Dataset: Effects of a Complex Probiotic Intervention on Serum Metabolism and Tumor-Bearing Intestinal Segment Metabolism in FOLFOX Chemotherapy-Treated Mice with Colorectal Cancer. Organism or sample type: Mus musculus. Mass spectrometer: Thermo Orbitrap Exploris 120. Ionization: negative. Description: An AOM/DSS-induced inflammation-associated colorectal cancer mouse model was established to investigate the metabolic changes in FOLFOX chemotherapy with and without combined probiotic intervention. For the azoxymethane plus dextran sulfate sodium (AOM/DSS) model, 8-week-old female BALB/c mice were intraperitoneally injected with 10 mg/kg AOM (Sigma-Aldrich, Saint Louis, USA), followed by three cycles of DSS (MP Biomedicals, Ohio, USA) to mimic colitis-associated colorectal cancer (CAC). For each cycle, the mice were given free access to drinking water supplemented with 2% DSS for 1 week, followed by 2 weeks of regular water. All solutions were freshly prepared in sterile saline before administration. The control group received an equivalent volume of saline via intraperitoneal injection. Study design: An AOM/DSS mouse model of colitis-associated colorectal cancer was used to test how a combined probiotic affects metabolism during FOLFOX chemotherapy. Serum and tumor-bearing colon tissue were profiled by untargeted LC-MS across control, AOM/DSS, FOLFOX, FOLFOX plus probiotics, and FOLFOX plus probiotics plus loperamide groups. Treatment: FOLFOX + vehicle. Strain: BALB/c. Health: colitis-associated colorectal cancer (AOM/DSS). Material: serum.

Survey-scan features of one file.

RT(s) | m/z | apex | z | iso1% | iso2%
45 | 180.033 | 1.2e6 | - | - | -
45 | 91.055 | 6.9e5 | - | - | -
45 | 315.082 | 6.5e5 | - | - | -
45 | 511.303 | 4.7e5 | 1 | 25 | -
45 | 172.036 | 4.2e5 | - | - | -
45 | 135.045 | 3.8e5 | - | - | -
45 | 183.015 | 3.7e5 | - | - | -
45 | 441.248 | 2.7e5 | - | - | -
45 | 753.454 | 2.3e5 | - | - | -
45 | 972.604 | 2.1e5 | - | - | -
45 | 975.608 | 1.7e5 | - | - | -
45 | 796.583 | 1.4e5 | - | - | -
45 | 161.081 | 1.2e5 | - | - | -
45 | 168.041 | 1.4e6 | - | - | -
45 | 249.062 | 6.7e5 | - | - | -
45 | 97.004 | 3.7e5 | - | - | -
45 | 459.168 | 2.9e5 | - | - | -
45 | 126.030 | 2.3e5 | - | - | -
45 | 858.580 | 2.0e5 | - | - | -
45 | 215.041 | 2.0e5 | - | - | -
45 | 895.581 | 1.9e5 | - | - | -
46 | 133.050 | 1.6e6 | - | - | -
46 | 537.287 | 6.6e5 | - | - | -
46 | 896.598 | 6.2e5 | - | - | -
46 | 751.440 | 4.5e5 | - | - | -
46 | 313.092 | 4.3e5 | - | - | -
46 | 875.616 | 4.1e5 | - | - | -
46 | 867.546 | 2.3e5 | - | - | -
46 | 325.088 | 2.0e5 | - | - | -
46 | 823.572 | 2.0e5 | - | - | -
46 | 93.841 | 1.9e5 | - | - | -
46 | 928.583 | 1.8e5 | - | - | -
46 | 112.051 | 1.2e5 | - | - | -
47 | 869.562 | 3.8e5 | - | - | -
47 | 127.001 | 3.4e5 | - | - | -
47 | 467.227 | 3.2e5 | - | - | -
47 | 281.138 | 2.6e5 | - | - | -
47 | 350.108 | 2.2e5 | - | - | -
47 | 921.600 | 2.1e5 | - | - | -
47 | 850.598 | 2.0e5 | - | - | -
47 | 843.548 | 1.9e5 | - | - | -
47 | 927.569 | 1.6e5 | - | - | -
47 | 473.268 | 1.2e5 | - | - | -
47 | 754.458 | 9.7e4 | - | - | -
47 | 94.065 | 9.2e4 | - | - | -
47 | 871.582 | 3.6e5 | - | - | -
47 | 419.054 | 2.6e5 | - | - | -
47 | 956.575 | 2.2e5 | - | - | -
47 | 367.098 | 1.8e5 | - | - | -
47 | 391.284 | 1.6e5 | - | - | -
47 | 469.242 | 1.5e5 | - | - | -
47 | 931.564 | 1.4e5 | - | - | -
47 | 187.041 | 1.3e5 | - | - | -
48 | 483.271 | 7.4e5 | - | - | -
48 | 897.602 | 3.5e5 | - | - | -
48 | 778.533 | 3.3e5 | 1 | 55 | -
48 | 789.574 | 2.5e5 | - | - | -
48 | 765.522 | 2.3e5 | - | - | -
48 | 592.355 | 1.7e5 | - | - | -
48 | 128.017 | 1.3e5 | - | - | -
48 | 86.998 | 1.3e5 | - | - | -
48 | 971.542 | 1.0e5 | - | - | -
49 | 137.035 | 1.1e6 | - | - | -
49 | 218.045 | 1.1e6 | - | - | -
49 | 266.059 | 7.5e5 | 1 | 21 | -
49 | 868.564 | 6.5e5 | - | - | -
49 | 892.561 | 6.1e5 | 1 | 53 | -
49 | 207.059 | 4.2e5 | - | - | -
49 | 397.013 | 3.5e5 | - | - | -
49 | 315.216 | 3.4e5 | - | - | -
49 | 954.558 | 2.6e5 | 1 | 86 | -
49 | 834.580 | 2.4e5 | 1 | 63 | -
49 | 412.987 | 2.1e5 | - | - | -
49 | 445.294 | 2.1e5 | - | - | -
49 | 293.050 | 1.6e5 | - | - | -
49 | 972.550 | 1.6e5 | - | - | -
49 | 371.993 | 1.5e5 | - | - | -
49 | 387.967 | 1.4e5 | - | - | -
49 | 1044.575 | 1.4e5 | - | - | -
49 | 481.206 | 1.3e5 | - | - | -
49 | 886.614 | 1.3e5 | - | - | -
49 | 231.076 | 1.1e5 | - | - | -
49 | 998.573 | 1.1e5 | - | - | -
49 | 860.599 | 1.1e5 | - | - | -
49 | 870.578 | 4.9e5 | - | - | -
49 | 239.091 | 4.7e5 | - | - | -
49 | 920.597 | 4.2e5 | - | - | -
49 | 982.596 | 2.3e5 | 1 | 69 | -
49 | 395.169 | 2.2e5 | - | - | -
49 | 157.050 | 1.9e5 | - | - | -
49 | 114.935 | 1.6e5 | - | - | -
49 | 205.043 | 1.3e5 | - | - | -
49 | 393.190 | 1.1e5 | - | - | -
49 | 96.956 | 1.0e5 | - | - | -
49 | 271.154 | 9.6e4 | - | - | -
50 | 280.066 | 1.4e6 | 1 | 11 | -
50 | 341.268 | 1.2e6 | - | - | -
50 | 184.985 | 3.7e5 | - | - | -
50 | 253.030 | 3.3e5 | - | - | -
50 | 323.018 | 2.8e5 | - | - | -
